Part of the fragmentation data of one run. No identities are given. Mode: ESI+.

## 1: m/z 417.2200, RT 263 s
417.2241 (100), 381.3153 (17), 159.1175 (16), 109.1018 (16), 181.0499 (10), 69.0705 (10), 81.0700 (9), 199.1484 (9), 161.1335 (9), 86.0968 (8)

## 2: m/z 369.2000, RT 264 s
369.1950 (100), 229.0757 (78), 269.1064 (70), 351.1825 (54), 207.0659 (48), 333.1741 (36), 175.0393 (27), 247.0861 (13), 287.1171 (13), 241.1129 (13)

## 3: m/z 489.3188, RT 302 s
489.3166 (100), 150.0583 (16), 86.0968 (5), 178.8367 (4)

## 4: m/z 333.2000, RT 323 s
123.0442 (100), 333.2043 (89), 63.3124 (6), 85.7037 (6), 214.3640 (6), 50.5113 (6), 74.7009 (5), 50.4515 (5)

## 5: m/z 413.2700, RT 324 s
413.2679 (100), 395.3647 (10), 95.0857 (9), 350.9260 (6), 356.3924 (6), 378.3426 (5), 67.0547 (5), 135.1169 (5)

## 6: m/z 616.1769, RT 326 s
616.1786 (100), 557.1651 (53), 498.1503 (14), 558.1663 (7), 86.0971 (5), 129.1023 (3), 481.0904 (2), 70.0652 (2), 91.9316 (2), 275.0261 (2)

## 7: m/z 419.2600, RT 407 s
183.0421 (100), 155.0107 (84), 98.9846 (43), 186.9682 (26), 168.9573 (7), 204.9804 (7), 358.1161 (7), 405.1382 (6), 391.4782 (6), 210.8178 (6)

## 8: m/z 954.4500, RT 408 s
461.2642 (100), 505.3094 (79), 462.2682 (71), 504.3060 (51), 341.3055 (33), 120.9665 (31), 443.2551 (31), 506.3159 (28), 444.2562 (14), 342.3084 (14)

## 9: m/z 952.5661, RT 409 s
461.2644 (100), 504.3073 (85), 341.3060 (39), 443.2536 (28), 120.9664 (20), 471.2474 (18), 195.0026 (12), 505.3103 (8), 462.2686 (8), 145.9983 (6)

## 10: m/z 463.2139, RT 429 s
186.9682 (100), 168.9574 (33), 204.9793 (31), 224.9845 (26), 242.9945 (25), 449.1983 (17), 228.9793 (13), 463.2142 (13), 172.9523 (12), 210.9685 (10)

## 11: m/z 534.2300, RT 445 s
254.9721 (100), 226.9414 (54), 493.2011 (44), 216.9566 (43), 272.9827 (36), 255.9800 (29), 244.9519 (16), 437.1746 (12), 198.9458 (12), 188.9254 (12)

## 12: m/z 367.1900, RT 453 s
303.1466 (100), 174.9904 (60), 321.1574 (53), 189.0062 (52), 116.9723 (45), 173.0111 (39), 177.0061 (32), 339.1688 (28), 158.9956 (27), 116.9848 (19)

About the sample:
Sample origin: Mus musculus
MS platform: Q Exactive
Preparation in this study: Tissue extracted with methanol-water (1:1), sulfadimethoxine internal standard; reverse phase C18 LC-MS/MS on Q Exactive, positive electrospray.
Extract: methanol-water (1:1)
Method: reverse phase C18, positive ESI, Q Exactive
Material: jejunum
Project: ABX 3D Mouse Plates 1-16
